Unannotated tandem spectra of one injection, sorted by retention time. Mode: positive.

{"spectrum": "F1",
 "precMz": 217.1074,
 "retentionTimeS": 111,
 "x": [101.950, 116.945, 121.959, 130.004, 136.918, 142.909, 143.185, 159.104, 168.968, 182.006, 182.831, 184.966, 193.935, 196.917],
 "int": [44, 88, 59, 71, 51, 100, 49, 80, 64, 42, 10, 63, 27, 46]}

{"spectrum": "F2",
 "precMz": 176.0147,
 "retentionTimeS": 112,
 "x": [98.964, 101.952, 110.011, 114.941, 115.970, 116.930, 120.956, 122.945, 128.963, 133.074, 133.976, 138.951, 139.948, 140.951, 141.966, 149.101, 156.970, 157.971, 158.970, 162.007, 172.996, 173.987],
 "int": [83, 64, 67, 72, 67, 50, 67, 72, 81, 79, 67, 60, 83, 81, 71, 52, 69, 62, 88, 62, 100, 67]}

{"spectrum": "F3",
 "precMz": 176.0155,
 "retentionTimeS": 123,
 "x": [90.988, 92.904, 97.955, 116.975, 120.956, 122.948, 130.068, 138.952, 138.984, 139.953, 140.954, 146.980, 152.951, 156.961, 158.891, 158.983, 159.991],
 "int": [33, 31, 41, 40, 33, 22, 39, 54, 67, 32, 38, 27, 45, 100, 39, 37, 37]}

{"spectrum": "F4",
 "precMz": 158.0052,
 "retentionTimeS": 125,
 "x": [49.000, 80.023, 88.954, 113.069, 113.964, 116.932, 120.941, 124.975, 125.967, 134.943, 152.956, 155.058],
 "int": [6, 46, 50, 18, 26, 34, 36, 55, 44, 100, 38, 27]}

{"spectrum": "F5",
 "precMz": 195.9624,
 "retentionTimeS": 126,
 "x": [113.063, 116.930, 120.948, 127.002, 134.940, 135.942, 136.978, 137.979, 138.953, 140.913, 140.951, 147.971, 148.946, 150.090, 156.964, 156.997, 158.969, 170.958, 174.976, 175.973, 176.924, 193.002],
 "int": [23, 32, 24, 30, 26, 13, 29, 42, 27, 25, 22, 24, 17, 27, 100, 9, 9, 24, 32, 24, 30, 24]}

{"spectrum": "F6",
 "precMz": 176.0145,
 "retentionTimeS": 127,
 "x": [60.062, 100.953, 101.049, 102.931, 106.988, 120.939, 120.954, 122.943, 123.952, 134.945, 138.950, 139.953, 140.957, 146.096, 156.960, 158.968, 166.958, 168.965, 174.142],
 "int": [20, 28, 9, 24, 18, 26, 22, 6, 30, 37, 100, 33, 31, 33, 69, 24, 23, 31, 35]}

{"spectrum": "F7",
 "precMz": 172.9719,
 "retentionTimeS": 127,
 "x": [60.021, 98.961, 106.992, 109.963, 116.931, 116.951, 116.979, 116.991, 120.952, 124.971, 128.015, 131.952, 138.949, 145.949, 148.017, 148.963, 152.956, 154.988, 156.026, 156.961, 157.971, 166.958],
 "int": [29, 30, 27, 27, 66, 30, 41, 38, 32, 43, 38, 33, 67, 30, 27, 35, 67, 45, 27, 100, 34, 30]}

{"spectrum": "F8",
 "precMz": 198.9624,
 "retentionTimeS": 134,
 "x": [83.927, 100.953, 106.990, 115.093, 116.988, 118.927, 118.971, 120.945, 122.950, 138.921, 138.951, 138.970, 139.943, 140.066, 140.950, 146.968, 156.962, 157.966, 174.975, 175.988, 176.985, 184.964],
 "int": [21, 27, 20, 34, 27, 37, 41, 44, 21, 26, 57, 72, 26, 18, 45, 38, 61, 86, 100, 25, 39, 30]}

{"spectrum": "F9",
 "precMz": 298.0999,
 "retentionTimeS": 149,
 "x": [134.939, 136.060, 137.053, 145.035, 152.059, 158.953, 194.909, 233.912, 246.872, 272.928, 276.894],
 "int": [19, 30, 38, 33, 43, 39, 100, 46, 38, 39, 34]}

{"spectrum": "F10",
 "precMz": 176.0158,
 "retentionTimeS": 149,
 "x": [46.939, 115.964, 116.973, 120.046, 120.952, 121.088, 122.945, 123.956, 124.076, 124.980, 126.970, 138.951, 140.958, 142.983, 146.099, 156.963, 158.956, 158.976, 160.110],
 "int": [26, 40, 32, 40, 32, 41, 27, 36, 39, 44, 29, 100, 35, 35, 40, 100, 10, 38, 45]}

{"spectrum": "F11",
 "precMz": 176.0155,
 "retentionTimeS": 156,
 "x": [88.909, 103.050, 117.933, 120.953, 122.950, 125.972, 132.967, 134.892, 138.955, 140.956, 151.005, 156.967, 156.971, 157.961, 166.052],
 "int": [37, 52, 41, 43, 39, 41, 40, 27, 53, 100, 32, 38, 40, 44, 32]}

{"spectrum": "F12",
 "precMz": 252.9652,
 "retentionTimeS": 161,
 "x": [107.087, 116.062, 135.033, 161.956, 173.996, 176.948, 183.910, 189.003, 198.932, 199.925, 200.923, 214.918, 214.950, 216.937, 217.946, 224.980, 225.945, 234.952, 235.954, 236.893, 236.950, 243.954],
 "int": [34, 42, 31, 36, 31, 32, 39, 30, 100, 51, 26, 28, 39, 93, 41, 25, 27, 49, 40, 24, 30, 28]}

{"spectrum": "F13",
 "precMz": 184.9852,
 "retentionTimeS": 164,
 "x": [97.958, 97.978, 103.056, 106.966, 115.966, 116.934, 116.972, 118.940, 118.966, 119.982, 120.951, 122.981, 127.898, 130.934, 131.053, 133.978, 138.959, 140.953, 143.986, 148.963, 172.900, 176.903],
 "int": [27, 29, 29, 33, 100, 25, 55, 27, 34, 43, 28, 27, 25, 27, 29, 33, 32, 26, 33, 26, 29, 35]}

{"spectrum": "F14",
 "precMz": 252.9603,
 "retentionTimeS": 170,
 "x": [116.930, 123.963, 157.179, 161.905, 174.981, 180.915, 183.909, 198.931, 198.981, 199.913, 199.925, 199.932, 200.923, 201.932, 208.986, 216.941, 217.930, 218.925, 232.881, 234.949, 235.932, 236.895],
 "int": [15, 22, 20, 16, 20, 16, 16, 39, 16, 30, 19, 28, 18, 23, 19, 100, 25, 16, 21, 48, 18, 19]}

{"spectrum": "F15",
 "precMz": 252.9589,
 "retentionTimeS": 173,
 "x": [113.014, 140.009, 154.929, 163.042, 167.090, 167.919, 172.905, 183.953, 194.906, 196.948, 198.907, 198.929, 199.921, 200.931, 209.940, 216.883, 216.939, 218.934, 232.881, 234.948, 236.929, 237.926],
 "int": [25, 38, 35, 29, 32, 33, 23, 39, 31, 36, 32, 67, 30, 65, 32, 34, 46, 23, 30, 100, 29, 34]}

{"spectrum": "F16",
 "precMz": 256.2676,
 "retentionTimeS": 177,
 "x": [107.106, 109.100, 119.899, 120.952, 138.954, 162.004, 165.965, 183.958, 186.929, 198.932, 199.914, 199.921, 199.932, 201.926, 217.945, 219.930, 234.936, 235.806, 235.944, 236.940, 239.929, 241.928],
 "int": [52, 34, 62, 40, 42, 64, 37, 65, 37, 43, 54, 51, 75, 55, 35, 35, 39, 52, 100, 57, 63, 49]}

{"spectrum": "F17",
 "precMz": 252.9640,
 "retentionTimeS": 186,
 "x": [98.964, 136.939, 156.975, 167.960, 171.896, 177.910, 188.131, 191.944, 193.910, 198.932, 200.923, 207.986, 212.927, 216.883, 216.926, 218.872, 234.954, 236.935, 246.078],
 "int": [27, 25, 19, 25, 24, 21, 34, 26, 36, 81, 30, 20, 26, 24, 61, 19, 100, 32, 7]}

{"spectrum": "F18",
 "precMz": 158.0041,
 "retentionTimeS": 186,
 "x": [91.067, 106.964, 115.059, 115.975, 116.936, 122.952, 124.972, 132.087, 133.981, 134.936, 143.982, 148.943],
 "int": [10, 39, 39, 42, 48, 18, 100, 40, 31, 13, 38, 21]}

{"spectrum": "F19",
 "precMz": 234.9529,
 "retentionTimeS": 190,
 "x": [112.991, 123.043, 129.076, 135.043, 144.886, 150.964, 154.930, 164.113, 165.870, 166.977, 172.944, 176.935, 181.950, 184.961, 188.931, 190.931, 193.129, 193.935, 212.979, 216.943, 218.934, 234.949],
 "int": [51, 48, 40, 59, 48, 42, 40, 46, 51, 48, 41, 76, 52, 40, 45, 60, 45, 54, 61, 75, 72, 100]}

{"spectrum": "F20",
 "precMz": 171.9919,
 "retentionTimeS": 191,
 "x": [97.958, 106.964, 116.932, 120.957, 134.941, 138.951, 148.943, 152.959, 156.959],
 "int": [13, 56, 100, 46, 51, 40, 46, 53, 87]}

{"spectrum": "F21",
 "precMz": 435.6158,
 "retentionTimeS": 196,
 "x": [112.049, 119.037, 124.054, 129.064, 136.064, 137.068, 147.990, 152.057, 153.052, 165.089, 213.034, 216.098, 239.236, 283.028, 325.241, 334.073, 357.072, 364.881, 378.851, 392.846, 414.264, 423.990],
 "int": [64, 18, 17, 16, 100, 17, 17, 63, 17, 19, 16, 15, 16, 16, 16, 16, 18, 17, 17, 15, 16, 15]}

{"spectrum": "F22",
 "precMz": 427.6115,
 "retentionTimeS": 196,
 "x": [112.052, 113.050, 129.069, 136.062, 152.054, 216.092, 234.098, 269.917, 293.176, 293.913, 301.893, 311.179, 338.995, 345.168, 351.838, 364.877, 368.379, 375.866, 380.359, 386.349, 387.089, 408.028],
 "int": [44, 20, 20, 100, 22, 30, 23, 20, 25, 20, 23, 20, 20, 22, 20, 20, 27, 20, 23, 26, 20, 24]}

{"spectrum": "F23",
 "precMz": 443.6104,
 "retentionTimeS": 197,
 "x": [112.050, 136.058, 152.057, 162.062, 192.088, 216.087, 316.865, 333.277, 339.406, 346.019, 352.088, 354.381, 361.010, 363.673, 368.769, 373.932, 376.870, 376.936, 381.902, 389.139, 404.842, 441.026],
 "int": [54, 38, 100, 28, 41, 34, 26, 24, 29, 24, 23, 27, 27, 27, 33, 27, 37, 33, 24, 21, 24, 27]}

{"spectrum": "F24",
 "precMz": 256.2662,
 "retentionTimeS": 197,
 "x": [119.086, 138.963, 156.975, 158.099, 167.914, 172.986, 174.085, 184.112, 187.147, 197.082, 216.945, 234.948, 235.950, 236.911, 252.947],
 "int": [40, 43, 34, 36, 37, 50, 46, 43, 33, 47, 33, 100, 35, 35, 45]}

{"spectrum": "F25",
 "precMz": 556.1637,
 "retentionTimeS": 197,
 "x": [110.105, 112.052, 136.062, 137.059, 152.049, 209.004, 300.832, 322.877, 326.125, 332.083, 370.931, 384.419, 412.124, 412.669, 420.959, 427.489, 444.527, 445.796, 460.164, 472.213, 481.134, 514.200],
 "int": [12, 17, 100, 35, 21, 15, 17, 3, 18, 14, 15, 8, 17, 22, 17, 21, 9, 16, 22, 10, 26, 20]}

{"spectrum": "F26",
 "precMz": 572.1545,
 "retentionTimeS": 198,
 "x": [112.047, 134.036, 136.062, 136.841, 152.056, 153.065, 192.080, 197.018, 231.935, 250.072, 329.162, 332.116, 345.994, 346.134, 348.869, 363.723, 386.972, 428.856, 488.862, 497.801, 512.901, 565.772],
 "int": [26, 33, 29, 16, 100, 40, 36, 36, 20, 40, 24, 36, 21, 19, 26, 34, 32, 29, 30, 17, 19, 25]}

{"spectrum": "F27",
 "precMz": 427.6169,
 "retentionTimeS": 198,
 "x": [112.051, 117.068, 134.062, 136.060, 152.064, 191.124, 192.083, 210.936, 216.085, 268.944, 271.139, 326.384, 330.887, 332.076, 338.860, 343.082, 346.020, 346.901, 358.854, 363.859, 364.931, 379.968],
 "int": [64, 27, 29, 100, 52, 35, 29, 27, 27, 30, 34, 31, 31, 41, 25, 44, 31, 27, 32, 35, 26, 35]}

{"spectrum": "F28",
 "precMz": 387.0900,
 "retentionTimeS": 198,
 "x": [112.052, 136.064, 137.065, 140.047, 192.077, 212.921, 213.090, 216.101, 220.941, 226.985, 252.954, 260.920, 272.898, 280.833, 300.891, 328.899, 329.043, 341.194, 345.246, 363.241, 364.900, 385.239],
 "int": [100, 37, 35, 30, 26, 49, 24, 30, 37, 38, 23, 35, 25, 26, 30, 28, 33, 29, 29, 24, 29, 24]}

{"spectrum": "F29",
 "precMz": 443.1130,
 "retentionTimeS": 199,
 "x": [95.946, 96.856, 135.939, 136.061, 137.065, 152.056, 199.178, 216.091, 247.974, 257.165, 327.129, 329.209, 332.068, 362.888, 370.035, 398.826, 411.481, 417.718, 418.992, 423.850, 424.994, 439.293],
 "int": [19, 13, 20, 42, 17, 100, 18, 26, 13, 13, 16, 16, 15, 20, 13, 15, 16, 13, 13, 15, 14, 13]}

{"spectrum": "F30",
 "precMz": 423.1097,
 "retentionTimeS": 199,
 "x": [110.042, 112.051, 113.052, 119.031, 136.062, 152.061, 161.059, 185.091, 216.089, 232.082, 280.229, 313.222, 314.887, 324.847, 335.045, 336.869, 345.856, 353.823, 362.429, 392.216, 395.973, 421.256],
 "int": [33, 74, 31, 28, 100, 24, 27, 30, 54, 28, 25, 29, 28, 36, 28, 26, 33, 30, 24, 35, 25, 24]}

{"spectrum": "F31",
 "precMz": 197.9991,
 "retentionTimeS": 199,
 "x": [77.002, 101.952, 106.988, 114.950, 115.008, 115.959, 116.935, 116.975, 120.948, 129.019, 130.964, 138.951, 140.962, 148.951, 150.090, 152.956, 154.981, 156.959, 158.968, 158.989, 174.971],
 "int": [26, 23, 18, 31, 26, 15, 27, 19, 34, 27, 34, 100, 75, 28, 26, 31, 26, 52, 54, 31, 49]}

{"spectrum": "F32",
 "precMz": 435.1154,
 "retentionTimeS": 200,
 "x": [57.038, 80.923, 112.047, 127.049, 134.038, 136.063, 137.061, 152.062, 162.065, 204.010, 216.087, 219.008, 305.058, 313.025, 321.880, 327.993, 372.813, 379.871, 391.869, 395.843, 415.062, 433.249],
 "int": [21, 18, 35, 22, 21, 100, 19, 20, 18, 22, 30, 21, 19, 18, 21, 18, 18, 18, 18, 21, 19, 21]}

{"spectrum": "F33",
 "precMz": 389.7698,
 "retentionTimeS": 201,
 "x": [112.050, 113.027, 119.029, 135.909, 136.061, 149.026, 159.087, 216.090, 226.128, 226.161, 228.146, 233.073, 252.916, 265.080, 281.140, 294.353, 299.904, 314.171, 314.690, 339.186, 342.843, 369.176],
 "int": [64, 27, 33, 38, 100, 36, 36, 37, 31, 34, 29, 28, 31, 29, 34, 28, 33, 28, 64, 31, 29, 29]}

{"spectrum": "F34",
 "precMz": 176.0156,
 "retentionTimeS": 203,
 "x": [92.911, 99.080, 106.964, 111.011, 116.930, 116.996, 122.946, 126.966, 135.091, 138.957, 140.959, 148.080, 150.957, 152.956, 155.991, 156.959, 158.906],
 "int": [30, 35, 34, 34, 33, 30, 24, 26, 34, 44, 31, 18, 42, 50, 32, 100, 27]}

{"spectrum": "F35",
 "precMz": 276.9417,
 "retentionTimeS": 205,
 "x": [91.060, 121.103, 134.943, 152.959, 165.002, 167.105, 170.984, 176.985, 180.942, 182.125, 182.955, 194.898, 198.928, 198.959, 209.934, 219.155, 233.906, 234.957, 235.953, 247.091, 262.875, 269.224],
 "int": [24, 24, 25, 32, 39, 51, 23, 37, 24, 29, 27, 24, 36, 26, 28, 27, 36, 100, 31, 33, 26, 26]}

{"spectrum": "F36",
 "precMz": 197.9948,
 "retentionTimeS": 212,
 "x": [106.990, 116.936, 117.978, 120.953, 121.994, 123.956, 134.989, 138.955, 139.955, 140.956, 144.080, 145.959, 146.973, 148.973, 152.944, 156.962, 157.971, 158.971, 159.009, 174.973, 176.983, 192.985],
 "int": [41, 75, 31, 100, 36, 17, 41, 71, 38, 70, 29, 39, 65, 34, 45, 64, 40, 27, 7, 27, 28, 40]}

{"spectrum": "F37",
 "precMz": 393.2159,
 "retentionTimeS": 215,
 "x": [119.084, 129.103, 149.026, 183.031, 205.132, 222.883, 226.047, 235.120, 240.080, 256.872, 263.889, 275.846, 282.119, 292.921, 297.892, 343.182, 345.772, 348.174, 355.026, 377.907, 378.848, 393.212],
 "int": [19, 16, 14, 18, 14, 15, 19, 17, 15, 16, 14, 17, 19, 19, 19, 26, 17, 22, 18, 16, 25, 100]}

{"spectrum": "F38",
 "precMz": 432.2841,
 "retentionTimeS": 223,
 "x": [109.069, 123.082, 133.084, 149.024, 177.107, 239.060, 250.847, 277.859, 290.993, 292.022, 301.893, 311.179, 330.362, 330.898, 333.092, 340.848, 357.208, 358.918, 372.905, 377.860, 388.876, 418.846],
 "int": [57, 52, 100, 41, 48, 42, 42, 42, 66, 32, 34, 30, 60, 56, 37, 27, 32, 51, 51, 44, 29, 37]}

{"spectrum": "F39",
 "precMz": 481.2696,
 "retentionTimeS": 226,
 "x": [141.083, 151.059, 169.103, 193.013, 221.948, 222.907, 233.812, 234.058, 243.233, 257.916, 278.868, 305.177, 326.172, 335.843, 340.815, 346.378, 362.145, 364.436, 384.848, 389.972, 414.811, 472.758],
 "int": [60, 64, 74, 69, 72, 52, 76, 72, 52, 72, 72, 67, 78, 81, 84, 67, 60, 100, 90, 60, 62, 79]}

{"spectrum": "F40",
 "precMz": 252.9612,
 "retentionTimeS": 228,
 "x": [95.061, 98.055, 138.975, 140.073, 168.043, 168.932, 168.976, 194.923, 194.959, 198.922, 199.938, 200.932, 201.915, 208.110, 216.941, 217.936, 218.915, 234.951, 235.944, 236.961, 239.935, 252.960],
 "int": [40, 47, 58, 47, 37, 38, 46, 58, 39, 47, 33, 71, 32, 39, 100, 43, 36, 74, 47, 61, 69, 43]}

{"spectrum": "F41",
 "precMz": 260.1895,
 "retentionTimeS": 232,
 "x": [107.067, 120.908, 130.061, 136.925, 143.953, 147.959, 148.107, 149.070, 179.894, 180.915, 191.118, 198.129, 198.951, 211.104, 214.956, 216.171, 234.946, 234.973, 236.942, 238.934, 253.961, 258.183],
 "int": [44, 41, 35, 33, 38, 50, 31, 46, 50, 36, 31, 34, 37, 32, 39, 31, 57, 49, 41, 32, 40, 100]}

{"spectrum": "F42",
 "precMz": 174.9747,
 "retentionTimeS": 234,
 "x": [52.048, 53.000, 88.938, 92.911, 94.900, 106.995, 111.925, 116.941, 118.045, 134.943, 136.943, 138.955, 140.953, 152.955, 156.962, 158.962],
 "int": [6, 50, 23, 25, 34, 31, 5, 41, 49, 40, 40, 100, 32, 39, 92, 64]}

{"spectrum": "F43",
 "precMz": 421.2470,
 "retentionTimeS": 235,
 "x": [116.857, 135.119, 141.114, 145.068, 148.119, 184.883, 201.087, 219.078, 224.112, 242.290, 264.899, 299.101, 324.911, 330.706, 331.216, 342.360, 369.871, 377.218, 377.322, 402.834, 419.236, 419.277],
 "int": [68, 74, 87, 75, 89, 83, 64, 66, 89, 68, 100, 96, 100, 77, 68, 64, 66, 74, 87, 72, 66, 77]}

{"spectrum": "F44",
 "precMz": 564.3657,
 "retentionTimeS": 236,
 "x": [130.088, 132.165, 133.084, 135.103, 157.052, 176.070, 178.107, 221.140, 234.082, 239.146, 286.845, 287.860, 339.904, 370.996, 376.333, 395.474, 404.005, 432.941, 449.268, 461.120, 474.806, 478.496],
 "int": [53, 32, 100, 31, 51, 52, 50, 49, 31, 39, 47, 68, 33, 38, 34, 55, 41, 35, 33, 30, 61, 34]}

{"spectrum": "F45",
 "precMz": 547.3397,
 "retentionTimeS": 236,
 "x": [115.966, 116.071, 127.109, 133.086, 134.087, 205.126, 272.181, 275.178, 287.171, 313.211, 321.194, 370.893, 379.870, 381.159, 409.783, 413.404, 430.126, 436.169, 455.096, 466.030, 472.113, 543.823],
 "int": [100, 43, 37, 33, 41, 30, 29, 43, 26, 30, 33, 30, 37, 48, 47, 21, 30, 26, 38, 22, 40, 31]}

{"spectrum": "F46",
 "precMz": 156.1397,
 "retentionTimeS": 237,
 "x": [55.921, 94.904, 97.956, 100.073, 106.966, 116.932, 121.946, 124.971, 138.933, 140.962, 153.950],
 "int": [4, 27, 20, 34, 36, 100, 32, 47, 35, 39, 27]}

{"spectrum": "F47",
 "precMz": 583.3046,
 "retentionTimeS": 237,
 "x": [164.921, 169.025, 244.130, 256.148, 300.180, 358.288, 363.885, 371.833, 378.858, 420.782, 421.812, 447.713, 454.837, 473.017, 497.191, 498.248, 501.791, 507.034, 516.797, 521.300, 531.056, 538.129],
 "int": [75, 71, 67, 62, 100, 52, 63, 67, 63, 69, 77, 77, 62, 71, 58, 54, 75, 46, 52, 67, 56, 65]}

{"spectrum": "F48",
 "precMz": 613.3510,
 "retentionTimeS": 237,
 "x": [110.069, 152.054, 157.134, 246.078, 318.848, 366.948, 387.989, 392.085, 413.259, 440.758, 440.850, 455.224, 459.817, 466.843, 489.715, 498.306, 524.244, 524.303, 528.761, 539.450, 571.052, 587.801],
 "int": [92, 65, 80, 69, 94, 69, 78, 74, 73, 80, 100, 49, 73, 84, 84, 86, 53, 69, 88, 61, 65, 76]}

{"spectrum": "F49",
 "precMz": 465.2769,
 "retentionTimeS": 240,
 "x": [107.087, 129.094, 185.118, 195.115, 208.993, 221.113, 224.172, 269.091, 285.186, 287.007, 304.017, 314.856, 320.934, 323.217, 326.863, 332.112, 337.198, 412.281, 413.810, 421.849, 451.106, 463.243],
 "int": [51, 52, 75, 51, 65, 70, 59, 59, 59, 54, 63, 54, 51, 67, 62, 71, 73, 57, 59, 76, 70, 100]}

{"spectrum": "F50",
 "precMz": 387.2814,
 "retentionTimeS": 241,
 "x": [127.105, 129.101, 149.027, 169.085, 178.114, 179.123, 187.076, 196.134, 205.129, 206.132, 219.058, 232.961, 238.848, 263.146, 309.171, 316.851, 318.898, 329.892, 336.358, 339.156, 363.248, 385.149],
 "int": [18, 10, 11, 11, 26, 19, 8, 13, 100, 32, 11, 12, 12, 9, 8, 14, 11, 8, 12, 14, 12, 9]}

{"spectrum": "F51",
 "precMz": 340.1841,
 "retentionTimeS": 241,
 "x": [91.056, 99.077, 124.071, 132.069, 145.056, 168.090, 175.116, 177.113, 208.110, 239.082, 241.083, 260.046, 278.875, 288.121, 291.917, 293.040, 296.937, 301.941, 315.661, 316.082, 337.659, 338.186],
 "int": [63, 57, 67, 100, 72, 70, 63, 57, 72, 67, 77, 62, 75, 78, 70, 73, 87, 75, 75, 77, 80, 73]}

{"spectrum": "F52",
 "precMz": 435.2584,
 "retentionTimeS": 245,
 "x": [98.059, 123.113, 132.080, 140.004, 141.040, 144.046, 184.996, 185.972, 191.903, 256.253, 265.076, 285.041, 293.367, 318.159, 321.266, 354.212, 360.181, 372.916, 378.177, 385.344, 396.880, 435.252],
 "int": [23, 34, 26, 22, 28, 26, 28, 24, 30, 23, 23, 22, 34, 22, 26, 28, 27, 23, 26, 29, 21, 100]}

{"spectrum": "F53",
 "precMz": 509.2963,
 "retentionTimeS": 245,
 "x": [113.069, 120.082, 140.063, 191.148, 200.075, 210.855, 211.089, 260.232, 272.116, 325.995, 326.168, 326.848, 327.892, 329.183, 339.878, 340.873, 341.995, 359.777, 379.808, 413.190, 420.264, 509.290],
 "int": [29, 31, 41, 38, 32, 31, 29, 31, 30, 35, 30, 28, 40, 26, 28, 36, 30, 31, 25, 25, 25, 100]}

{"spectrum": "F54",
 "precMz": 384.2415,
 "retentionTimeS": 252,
 "x": [133.084, 151.145, 153.092, 166.062, 178.131, 180.099, 185.096, 205.129, 205.905, 228.128, 232.114, 265.087, 287.128, 289.982, 305.229, 308.789, 321.366, 323.918, 325.223, 341.186, 344.207, 356.922],
 "int": [70, 83, 74, 57, 56, 89, 94, 98, 89, 76, 83, 72, 74, 78, 85, 100, 98, 65, 57, 81, 87, 61]}

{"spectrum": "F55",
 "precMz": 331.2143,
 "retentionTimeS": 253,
 "x": [128.049, 164.926, 167.087, 188.076, 212.927, 218.937, 221.021, 224.935, 230.921, 232.936, 235.938, 238.077, 284.984, 299.904, 329.196],
 "int": [62, 74, 53, 69, 19, 53, 50, 50, 81, 88, 78, 71, 53, 100, 88]}

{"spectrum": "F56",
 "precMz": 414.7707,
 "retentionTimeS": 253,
 "x": [102.054, 121.070, 134.094, 144.078, 165.148, 166.090, 178.111, 257.769, 284.900, 290.134, 299.157, 301.150, 318.976, 321.359, 345.956, 378.197, 378.847, 381.933, 392.894, 396.199, 413.206, 413.260],
 "int": [30, 37, 32, 100, 26, 32, 36, 27, 29, 34, 29, 26, 27, 27, 34, 31, 28, 31, 32, 29, 55, 30]}

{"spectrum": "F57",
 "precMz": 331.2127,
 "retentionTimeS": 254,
 "x": [115.055, 115.964, 128.040, 143.102, 153.045, 171.117, 179.046, 185.932, 198.886, 201.079, 212.109, 214.108, 234.909, 238.160, 241.043, 245.068, 276.898, 298.919, 309.899, 314.199, 329.194, 331.208],
 "int": [11, 11, 11, 13, 15, 15, 12, 11, 12, 12, 11, 11, 14, 12, 12, 13, 12, 20, 17, 12, 19, 100]}

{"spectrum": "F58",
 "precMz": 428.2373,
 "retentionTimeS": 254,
 "x": [121.079, 140.140, 182.980, 185.159, 209.125, 214.014, 223.142, 243.954, 249.109, 257.076, 305.180, 316.121, 339.230, 340.033, 341.403, 349.817, 351.416, 359.246, 370.821, 391.204, 425.721, 426.194],
 "int": [82, 82, 82, 88, 79, 75, 80, 71, 62, 73, 64, 70, 100, 73, 89, 96, 64, 86, 75, 73, 75, 66]}

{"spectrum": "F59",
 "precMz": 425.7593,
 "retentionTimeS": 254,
 "x": [121.099, 167.092, 213.968, 214.006, 264.892, 277.136, 287.064, 304.951, 319.844, 320.899, 324.786, 332.838, 339.156, 341.863, 350.886, 351.972, 355.874, 366.826, 377.821, 404.214, 408.889, 409.155],
 "int": [91, 100, 74, 72, 87, 66, 66, 81, 75, 64, 89, 75, 79, 79, 75, 60, 62, 64, 70, 74, 64, 66]}

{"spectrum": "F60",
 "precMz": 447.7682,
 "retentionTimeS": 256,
 "x": [120.080, 133.084, 135.057, 185.064, 205.129, 210.107, 212.132, 237.116, 271.076, 273.905, 275.138, 294.094, 312.902, 361.872, 385.403, 386.114, 411.215, 415.825, 416.657, 427.908, 430.874, 430.948],
 "int": [28, 100, 25, 33, 25, 32, 28, 23, 25, 25, 34, 23, 28, 23, 32, 28, 23, 28, 23, 28, 25, 25]}

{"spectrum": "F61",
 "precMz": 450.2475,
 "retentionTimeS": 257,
 "x": [111.072, 124.081, 132.923, 133.083, 155.100, 157.105, 166.091, 171.065, 225.177, 243.901, 295.136, 300.898, 336.822, 354.186, 358.164, 377.369, 388.304, 416.714, 428.415, 435.273, 447.230, 450.241],
 "int": [31, 24, 23, 24, 31, 35, 24, 23, 32, 23, 27, 24, 23, 27, 30, 32, 24, 25, 24, 32, 27, 100]}

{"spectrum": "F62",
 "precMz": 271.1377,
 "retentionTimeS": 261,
 "x": [88.936, 95.100, 101.948, 112.007, 138.968, 150.004, 181.084, 182.934, 184.031, 184.111, 186.127, 191.919, 197.057, 202.067, 212.146, 216.956, 232.936, 234.951, 243.099, 253.181],
 "int": [39, 41, 19, 29, 11, 40, 23, 41, 28, 88, 45, 27, 56, 38, 100, 49, 24, 39, 27, 29]}

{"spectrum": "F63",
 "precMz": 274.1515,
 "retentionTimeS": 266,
 "x": [75.883, 101.952, 126.037, 126.104, 140.017, 155.063, 163.083, 169.038, 173.099, 179.993, 188.079, 212.979, 216.936, 222.129, 223.115, 226.134, 227.927, 230.939, 234.949, 249.041, 255.086, 270.222],
 "int": [86, 56, 52, 57, 59, 54, 64, 53, 62, 80, 60, 60, 54, 59, 75, 53, 60, 53, 100, 67, 53, 56]}

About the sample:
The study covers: Acropora, Porites
Instrument: maXis
Transect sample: A
Extract: 70% methanol
Material: coral or algae tissue disc
Method: maXis qTOF positive mode
Setting: Malden island
Dataset: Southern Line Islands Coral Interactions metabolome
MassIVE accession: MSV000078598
